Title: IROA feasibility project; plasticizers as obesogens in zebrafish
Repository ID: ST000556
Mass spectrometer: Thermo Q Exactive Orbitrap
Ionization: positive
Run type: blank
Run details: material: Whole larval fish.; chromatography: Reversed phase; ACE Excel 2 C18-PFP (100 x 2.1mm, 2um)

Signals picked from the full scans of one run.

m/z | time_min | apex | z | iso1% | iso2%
123.079 | 0.06 | 2.2e6 | - | - | -
144.982 | 0.06 | 5.3e6 | 1 | 3 | 42
140.057 | 0.06 | 3.7e5 | - | - | -
434.230 | 0.06 | 1.2e7 | 1 | 28 | 5
74.096 | 0.06 | 1.8e6 | - | - | -
200.995 | 0.06 | 1.3e6 | - | - | -
247.166 | 0.06 | 7.4e5 | - | - | -
77.500 | 0.06 | 6.4e5 | - | - | -
103.955 | 0.06 | 4.7e5 | - | - | -
327.917 | 0.06 | 3.7e5 | - | - | -
101.071 | 0.06 | 2.2e6 | - | - | -
124.087 | 0.06 | 9.9e5 | - | - | -
166.097 | 0.06 | 4.9e5 | - | - | -
242.283 | 0.06 | 4.7e5 | - | - | -
110.020 | 0.07 | 2.3e8 | - | - | -
89.507 | 0.07 | 7.2e7 | - | - | -
111.020 | 0.07 | 3.7e7 | - | - | -
110.521 | 0.07 | 2.1e7 | 1 | 12 | 5
109.522 | 0.07 | 2.1e7 | - | - | -
112.018 | 0.07 | 1.6e7 | - | - | -
109.023 | 0.07 | 1.4e7 | - | - | -
89.008 | 0.07 | 7.4e6 | - | - | -
90.507 | 0.07 | 4.8e6 | - | - | -
88.509 | 0.07 | 4.3e6 | - | - | -
90.008 | 0.07 | 3.9e6 | - | - | -
113.017 | 0.07 | 1.9e6 | - | - | -
111.518 | 0.07 | 1.7e6 | - | - | -
172.956 | 0.07 | 1.2e6 | - | - | -
163.990 | 0.07 | 1.0e6 | 1 | 9 | 3
101.509 | 0.07 | 8.5e5 | - | - | -
117.028 | 0.07 | 7.0e5 | - | - | -
104.107 | 0.07 | 6.3e5 | - | - | -
117.139 | 0.07 | 4.8e5 | - | - | -
131.533 | 0.07 | 4.3e5 | - | - | -
98.512 | 0.07 | 2.3e8 | - | - | -
182.984 | 0.07 | 5.7e7 | 1 | 6 | 10
141.959 | 0.07 | 4.0e7 | 1 | 2 | 3
98.014 | 0.07 | 2.4e7 | - | - | -
90.526 | 0.07 | 1.8e7 | - | - | -
99.512 | 0.07 | 1.8e7 | - | - | -
113.963 | 0.07 | 1.6e7 | 1 | 1 | 2
99.013 | 0.07 | 1.6e7 | 1 | 8 | 2
97.515 | 0.07 | 1.5e7 | - | - | -
102.034 | 0.07 | 1.2e7 | - | - | -
77.999 | 0.07 | 8.7e6 | - | - | -
154.990 | 0.07 | 6.7e6 | 1 | 3 | -
100.510 | 0.07 | 6.5e6 | - | - | -
181.988 | 0.07 | 5.9e6 | - | - | -
140.961 | 0.07 | 5.3e6 | - | - | -
81.521 | 0.07 | 5.2e6 | - | - | -
159.969 | 0.07 | 4.2e6 | 1 | 2 | -
180.990 | 0.07 | 3.7e6 | - | - | -
287.887 | 0.07 | 3.2e6 | - | - | -
167.012 | 0.07 | 2.9e6 | - | - | -
139.963 | 0.07 | 2.6e6 | - | - | -
87.004 | 0.07 | 2.2e6 | - | - | -
112.967 | 0.07 | 2.1e6 | - | - | -
186.980 | 0.07 | 2.0e6 | - | - | -
91.505 | 0.07 | 1.9e6 | - | - | -
138.995 | 0.07 | 1.5e6 | - | - | -
91.027 | 0.07 | 1.4e6 | - | - | -
148.474 | 0.07 | 1.3e6 | - | - | -
100.011 | 0.07 | 1.2e6 | - | - | -
102.535 | 0.07 | 9.7e5 | - | - | -
286.891 | 0.07 | 9.5e5 | - | - | -
136.966 | 0.07 | 9.1e5 | - | - | -
139.988 | 0.07 | 8.4e5 | - | - | -
131.974 | 0.07 | 7.7e5 | - | - | -
127.961 | 0.07 | 6.7e5 | - | - | -
78.999 | 0.07 | 6.4e5 | - | - | -
105.520 | 0.07 | 6.0e5 | - | - | -
142.977 | 0.07 | 6.0e5 | - | - | -
224.011 | 0.07 | 5.7e5 | - | - | -
145.954 | 0.07 | 5.3e5 | - | - | -
72.937 | 0.07 | 4.9e5 | - | - | -
153.993 | 0.07 | 4.8e5 | - | - | -
137.987 | 0.07 | 4.8e5 | - | - | -
100.932 | 0.07 | 4.5e5 | - | - | -
158.972 | 0.07 | 4.4e5 | - | - | -
285.894 | 0.07 | 4.4e5 | - | - | -
147.976 | 0.07 | 4.3e5 | - | - | -
305.898 | 0.07 | 4.2e5 | - | - | -
107.517 | 0.07 | 4.0e5 | - | - | -
86.506 | 0.07 | 3.9e5 | - | - | -
78.501 | 0.07 | 3.9e5 | - | - | -
185.982 | 0.07 | 3.8e5 | - | - | -
136.468 | 0.07 | 3.8e5 | - | - | -
157.479 | 0.07 | 3.7e5 | - | - | -
83.061 | 0.07 | 1.5e6 | - | - | -
108.518 | 0.07 | 5.7e5 | - | - | -
158.961 | 0.08 | 2.4e6 | - | - | -
130.966 | 0.08 | 2.0e6 | - | - | -
199.987 | 0.08 | 5.4e5 | - | - | -
171.992 | 0.08 | 1.9e6 | 1 | 4 | 4
118.086 | 0.08 | 1.1e6 | 1 | 5 | -
162.998 | 0.08 | 6.1e5 | - | - | -
148.977 | 0.09 | 6.9e5 | - | - | -
176.972 | 0.15 | 3.8e5 | - | - | -
159.969 | 0.32 | 1.3e6 | - | - | -
139.982 | 0.56 | 6.7e5 | - | - | -
176.013 | 0.56 | 4.2e5 | - | - | -
148.019 | 0.57 | 1.3e6 | 1 | 5 | -
120.023 | 0.58 | 3.2e6 | 1 | 2 | 1
106.992 | 0.58 | 4.0e5 | - | - | -
158.002 | 0.58 | 3.3e6 | 1 | 4 | -
130.008 | 0.58 | 3.0e6 | 1 | 3 | -
143.040 | 0.58 | 1.1e6 | 1 | 6 | -
102.013 | 0.59 | 7.4e5 | 1 | 3 | -
81.521 | 0.60 | 1.9e6 | - | - | -
102.034 | 0.60 | 1.7e6 | - | - | -
79.018 | 0.60 | 6.5e6 | 1 | 1 | 3
88.023 | 0.60 | 4.0e6 | - | - | -
99.531 | 0.60 | 9.5e6 | 1 | 0 | 3
70.012 | 0.60 | 2.2e6 | - | - | -
82.537 | 0.60 | 1.8e6 | 1 | 1 | -
151.035 | 0.60 | 1.5e6 | 1 | 11 | 15
122.019 | 0.60 | 9.1e5 | 1 | 2 | -
100.033 | 0.60 | 6.9e5 | - | - | -
92.522 | 0.60 | 6.3e5 | - | - | -
145.035 | 0.60 | 5.4e5 | 1 | 5 | 6
132.004 | 0.60 | 3.8e5 | - | - | -
90.526 | 0.61 | 2.5e7 | - | - | -
125.986 | 0.61 | 9.6e6 | 1 | 4 | 2
149.953 | 0.61 | 4.2e6 | 1 | 4 | 56
143.997 | 0.61 | 3.4e6 | 1 | 3 | 1
128.019 | 0.61 | 2.5e6 | - | - | -
190.979 | 0.61 | 2.3e6 | 1 | 5 | 56
84.960 | 0.61 | 1.8e6 | 1 | 1 | -
91.027 | 0.61 | 1.7e6 | - | - | -
153.948 | 0.61 | 1.7e6 | 1 | 3 | 3
110.009 | 0.61 | 1.6e6 | 1 | 2 | 14
167.012 | 0.61 | 1.3e6 | 1 | 5 | -
167.963 | 0.61 | 1.2e6 | - | - | -
194.975 | 0.61 | 8.3e5 | 1 | 7 | 3
169.960 | 0.61 | 6.5e5 | 1 | 16 | 71
102.970 | 0.61 | 5.8e5 | - | - | -
140.068 | 0.62 | 1.6e6 | 1 | 5 | -
170.956 | 0.63 | 4.2e5 | - | - | -
220.934 | 0.63 | 2.1e6 | 1 | 3 | 1
288.921 | 0.63 | 1.9e6 | 1 | 5 | -
152.946 | 0.63 | 1.4e6 | - | - | -
196.961 | 0.63 | 4.7e5 | - | - | -
83.060 | 0.63 | 9.1e5 | 1 | 6 | -
356.908 | 0.63 | 7.7e5 | 1 | 6 | -
424.895 | 0.63 | 6.8e5 | 1 | 7 | -
492.884 | 0.63 | 3.7e5 | - | - | -
83.022 | 0.64 | 7.6e5 | - | - | -
82.026 | 0.65 | 3.0e6 | - | - | -
770.850 | 0.65 | 2.4e6 | 1 | 12 | 5
838.838 | 0.65 | 1.8e6 | 1 | 15 | 5
906.823 | 0.65 | 1.0e6 | 1 | 14 | 5
668.867 | 0.65 | 1.0e6 | 1 | 11 | -
600.879 | 0.65 | 7.9e5 | 1 | 10 | -
974.813 | 0.65 | 7.6e5 | 1 | 17 | -
804.840 | 0.65 | 6.1e5 | 1 | 14 | -
872.830 | 0.65 | 6.0e5 | 1 | 14 | -
362.925 | 0.65 | 1.6e7 | 1 | 5 | 2
430.914 | 0.65 | 1.2e7 | 1 | 7 | 3
294.938 | 0.65 | 1.2e7 | 1 | 5 | 2
498.901 | 0.65 | 5.6e6 | 1 | 8 | 3
566.886 | 0.65 | 4.2e6 | 1 | 9 | 3
702.860 | 0.65 | 3.7e6 | 1 | 12 | 4
634.877 | 0.65 | 3.4e6 | 1 | 10 | 3
736.857 | 0.65 | 7.9e5 | - | - | -
160.968 | 0.65 | 3.9e5 | - | - | -
226.951 | 0.65 | 1.1e8 | 1 | 3 | 1
90.976 | 0.65 | 6.0e7 | 1 | 1 | 1
158.964 | 0.65 | 4.4e7 | - | - | -
692.833 | 0.66 | 1.8e6 | - | - | -
556.857 | 0.66 | 1.7e6 | - | - | -
624.848 | 0.66 | 1.7e6 | - | - | -
760.820 | 0.66 | 1.2e6 | - | - | -
828.807 | 0.66 | 7.4e5 | - | - | -
558.856 | 0.66 | 6.4e5 | - | - | -
694.833 | 0.66 | 5.0e5 | - | - | -
626.845 | 0.66 | 4.7e5 | - | - | -
352.897 | 0.66 | 6.4e6 | 1 | 5 | 34
420.882 | 0.66 | 4.6e6 | 1 | 6 | 33
488.871 | 0.66 | 2.3e6 | - | - | -
546.830 | 0.66 | 1.3e6 | - | - | -
614.815 | 0.66 | 1.1e6 | - | - | -
682.807 | 0.66 | 9.2e5 | - | - | -
548.825 | 0.66 | 8.1e5 | - | - | -
616.815 | 0.66 | 7.3e5 | - | - | -
490.868 | 0.66 | 7.1e5 | - | - | -
672.774 | 0.66 | 6.1e5 | - | - | -
750.789 | 0.66 | 6.0e5 | - | - | -
684.800 | 0.66 | 5.9e5 | - | - | -
674.772 | 0.66 | 5.7e5 | - | - | -
752.793 | 0.66 | 4.6e5 | - | - | -
216.922 | 0.66 | 4.6e7 | 1 | 2 | 31
284.908 | 0.66 | 4.1e6 | 1 | 4 | 31
342.867 | 0.66 | 3.8e6 | 1 | 3 | 65
410.856 | 0.66 | 3.1e6 | 1 | 5 | 64
478.842 | 0.66 | 1.6e6 | 1 | 6 | 62
538.799 | 0.66 | 9.6e5 | - | - | -
536.800 | 0.66 | 9.2e5 | - | - | -
606.783 | 0.66 | 7.2e5 | - | - | -
596.758 | 0.66 | 7.2e5 | - | - | -
604.789 | 0.66 | 6.7e5 | - | - | -
